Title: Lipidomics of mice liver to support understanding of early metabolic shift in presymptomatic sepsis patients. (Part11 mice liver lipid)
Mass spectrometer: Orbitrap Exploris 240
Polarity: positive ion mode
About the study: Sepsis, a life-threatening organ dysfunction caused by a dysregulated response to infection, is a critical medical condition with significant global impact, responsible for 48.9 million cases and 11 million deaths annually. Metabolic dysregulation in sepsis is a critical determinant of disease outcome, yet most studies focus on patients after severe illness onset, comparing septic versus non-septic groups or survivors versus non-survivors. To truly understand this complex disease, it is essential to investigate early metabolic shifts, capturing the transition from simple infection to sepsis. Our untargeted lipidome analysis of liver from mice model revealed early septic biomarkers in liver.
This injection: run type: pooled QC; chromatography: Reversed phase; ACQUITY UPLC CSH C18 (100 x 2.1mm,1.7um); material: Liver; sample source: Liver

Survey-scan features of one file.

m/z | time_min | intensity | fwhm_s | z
350.892 | 5.42 | 3.6e5 | 21 | -
954.240 | 5.44 | 1.4e6 | 8 | -
955.241 | 5.44 | 1.4e6 | 6 | 1
1000.266 | 5.44 | 9.4e5 | 8 | -
917.149 | 5.44 | 8.0e5 | 6 | -
610.183 | 5.44 | 6.7e5 | 6 | -
797.162 | 5.44 | 5.4e5 | 18 | -
225.043 | 5.44 | 4.1e5 | 6 | -
744.260 | 5.45 | 1.3e6 | 31 | -
1001.269 | 5.45 | 9.9e5 | 6 | 1
723.143 | 5.46 | 3.7e5 | 9 | 1
579.104 | 5.47 | 4.7e5 | 5 | -
745.261 | 5.48 | 8.6e5 | 38 | -
557.457 | 5.49 | 4.0e5 | 5 | 1
976.161 | 5.49 | 3.9e5 | 5 | 1
1029.227 | 5.50 | 6.3e5 | 6 | 1
897.481 | 5.50 | 5.9e5 | 7 | 1
972.164 | 5.51 | 1.4e6 | 6 | 1
1000.194 | 5.51 | 7.8e5 | 7 | 1
1028.226 | 5.51 | 6.0e5 | 6 | -
903.498 | 5.51 | 3.6e5 | 5 | 1
754.538 | 5.52 | 2.7e6 | 7 | 1
859.533 | 5.52 | 1.4e6 | 6 | 1
881.515 | 5.52 | 1.4e6 | 6 | 1
599.503 | 5.52 | 1.1e6 | 6 | 1
788.197 | 5.52 | 9.7e5 | 6 | -
782.188 | 5.52 | 4.0e5 | 14 | 1
767.135 | 5.53 | 5.4e6 | 6 | 1
745.154 | 5.53 | 2.9e6 | 5 | 1
741.195 | 5.53 | 2.1e6 | 7 | 1
833.296 | 5.53 | 1.3e6 | 16 | -
789.197 | 5.53 | 8.4e5 | 6 | -
783.110 | 5.54 | 4.8e6 | 6 | 1
727.143 | 5.54 | 7.7e5 | 6 | 1
517.903 | 5.56 | 8.0e5 | 5 | 2
896.167 | 5.56 | 5.1e5 | 9 | 1
768.554 | 5.59 | 5.5e5 | 8 | 1
788.269 | 5.61 | 2.8e6 | 6 | 1
738.507 | 5.61 | 2.0e6 | 7 | 1
926.252 | 5.61 | 1.9e6 | 7 | 1
